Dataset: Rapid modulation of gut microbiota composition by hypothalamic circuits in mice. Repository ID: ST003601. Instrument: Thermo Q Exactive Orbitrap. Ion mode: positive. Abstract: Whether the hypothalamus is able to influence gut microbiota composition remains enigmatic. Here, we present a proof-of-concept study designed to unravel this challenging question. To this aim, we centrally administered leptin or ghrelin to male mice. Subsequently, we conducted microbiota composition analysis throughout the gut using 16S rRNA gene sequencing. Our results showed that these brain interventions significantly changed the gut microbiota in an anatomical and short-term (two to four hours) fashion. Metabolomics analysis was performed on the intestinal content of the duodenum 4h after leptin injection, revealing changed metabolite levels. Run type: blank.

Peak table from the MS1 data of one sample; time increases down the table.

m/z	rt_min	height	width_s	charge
240.967	11.84	3.0e4	70	-
376.942	11.84	2.3e4	42	-
634.539	11.84	2.1e4	74	-
158.081	11.84	1.7e4	29	-
115.050	11.84	1.7e4	35	-
105.039	11.89	6.2e4	64	-
566.888	11.89	5.2e4	48	-
420.884	11.89	4.8e4	61	-
583.878	11.89	3.4e4	42	-
508.856	11.89	2.6e4	61	-
438.321	11.89	2.5e4	83	-
225.123	11.89	2.1e4	48	-
139.123	11.89	2.0e4	106	-
464.894	11.94	4.0e4	64	-
576.843	11.94	1.5e4	25	-
362.926	11.99	2.7e5	58	1
83.081	11.99	1.4e5	25	-
81.048	11.99	1.2e5	13	-
159.967	11.99	4.8e4	70	-
310.913	11.99	4.3e4	86	-
306.894	11.99	3.6e4	29	-
505.862	11.99	2.8e4	35	-
378.900	11.99	2.7e4	67	-
300.289	11.99	2.6e4	22	-
308.954	11.99	2.6e4	58	-
109.076	11.99	2.5e4	51	-
174.112	11.99	1.8e4	22	-
525.846	11.99	1.8e4	35	-
261.131	11.99	1.7e4	25	-
142.111	12.10	2.2e4	19	-
105.046	12.15	4.8e4	26	-
634.875	12.15	2.3e4	19	-
158.093	12.15	1.6e4	19	-
156.072	12.21	1.5e5	25	-
328.919	12.21	7.7e4	80	-
118.123	12.21	2.5e4	70	-
165.112	12.21	2.0e4	26	-
304.894	12.26	1.5e5	99	-
148.935	12.26	1.3e5	118	-
96.057	12.26	7.0e4	80	-
372.881	12.26	6.1e4	77	-
270.977	12.26	5.2e4	80	-
97.063	12.26	4.8e4	99	-
139.055	12.26	3.3e4	73	-
388.305	12.26	2.4e4	208	-
532.881	12.26	2.2e4	54	-
386.877	12.26	2.1e4	38	-
371.884	12.26	2.0e4	29	-
156.077	12.26	1.9e4	26	-
194.092	12.26	1.8e4	19	-
148.043	12.26	1.8e4	32	-
66.034	12.31	2.7e5	167	-
83.080	12.31	1.8e5	41	-
294.865	12.31	4.0e4	112	-
389.871	12.31	3.5e4	105	-
392.315	12.31	2.9e4	96	-
64.030	12.31	2.6e4	109	-
327.903	12.31	2.5e4	67	-
216.981	12.31	2.1e4	35	-
133.076	12.31	2.0e4	83	-
186.087	12.31	2.0e4	42	-
152.118	12.31	1.9e4	48	-
194.104	12.31	1.8e4	26	-
301.900	12.37	7.3e4	83	-
81.064	12.37	5.9e4	57	-
128.953	12.37	4.2e4	48	-
150.932	12.37	3.8e4	134	-
345.909	12.37	3.5e4	35	-
184.108	12.37	2.7e4	80	-
457.859	12.37	2.3e4	70	-
121.059	12.37	2.1e4	70	-
300.289	12.37	2.0e4	32	-
338.965	12.37	2.0e4	22	-
291.871	12.37	1.9e4	26	-
260.932	12.42	1.4e5	128	-
318.890	12.42	3.8e4	58	-
238.907	12.42	2.7e4	42	-
132.987	12.42	2.7e4	205	-
206.894	12.42	2.5e4	58	-
167.093	12.42	1.7e4	35	-
236.907	12.47	6.5e4	128	-
162.076	12.47	3.8e4	48	-
90.094	12.47	3.6e4	26	-
133.032	12.47	3.5e4	70	-
135.092	12.47	2.3e4	41	-
233.913	12.53	1.2e5	128	-
138.906	12.53	2.6e4	80	-
362.852	12.53	1.8e4	16	-
135.003	12.58	9.3e4	96	-
225.881	12.58	4.2e4	144	-
308.861	12.58	3.9e4	115	-
235.910	12.58	3.8e4	128	-
64.018	12.58	3.3e4	41	-
276.906	12.58	2.7e4	32	-
355.340	12.58	2.5e4	45	-
372.289	12.58	2.4e4	42	-
134.117	12.58	2.2e4	35	-
100.051	12.58	2.0e4	48	-
214.155	12.58	1.7e4	26	-
172.108	12.63	1.8e4	160	-
